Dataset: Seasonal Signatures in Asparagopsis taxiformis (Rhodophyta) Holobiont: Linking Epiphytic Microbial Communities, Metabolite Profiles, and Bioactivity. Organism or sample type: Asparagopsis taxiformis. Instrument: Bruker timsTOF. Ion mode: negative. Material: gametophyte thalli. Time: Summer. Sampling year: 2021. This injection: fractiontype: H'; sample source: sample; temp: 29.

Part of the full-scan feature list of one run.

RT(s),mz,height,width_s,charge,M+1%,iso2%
446,759.3398,2.3e3,5,-,-,-
447,377.2831,4.9e3,13,1,31,-
447,331.2278,4.6e3,12,-,-,-
447,244.2002,4.0e3,46,-,-,-
447,323.2598,3.1e3,8,-,-,-
447,441.3011,3.0e3,15,-,-,-
447,461.1194,2.9e3,15,-,-,-
447,588.3307,2.6e3,7,-,-,-
449,653.3014,2.9e3,5,-,-,-
449,513.3072,2.6e3,9,-,-,-
449,785.3720,2.0e3,5,-,-,-
449,573.3285,1.9e3,9,-,-,-
450,343.2495,5.5e3,6,-,-,-
450,401.3064,3.9e3,6,-,-,-
450,609.4005,3.7e3,6,-,-,-
450,307.2282,3.6e3,15,-,-,-
450,301.2174,2.7e3,10,-,-,-
450,174.8410,1.8e3,13,-,-,-
450,144.9648,1.4e3,22,-,-,-
453,297.1863,3.7e3,10,-,-,-
453,359.2255,3.6e3,7,-,-,-
453,679.3900,2.2e3,10,-,-,-
455,525.2827,1.2e3,7,-,-,-
458,535.3122,3.7e3,13,-,-,-
460,399.1514,3.0e3,6,-,-,-
460,401.1498,2.9e3,6,-,-,-
462,391.2843,4.3e3,6,-,-,-
462,603.4487,1.9e3,6,-,-,-
462,905.4915,1.9e3,14,-,-,-
462,367.1631,1.2e3,14,-,-,-
463,380.3170,5.0e3,6,-,-,-
463,409.2277,4.6e3,8,-,-,-
463,365.2322,3.2e3,11,-,-,-
463,379.2477,2.9e3,7,-,-,-
463,627.5401,2.1e3,7,-,-,-
463,487.3423,1.8e3,9,-,-,-
463,157.1237,1.3e3,16,-,-,-
464,366.3015,3.9e3,9,-,-,-
464,281.2126,3.5e3,11,-,-,-
464,540.3284,3.2e3,11,-,-,-
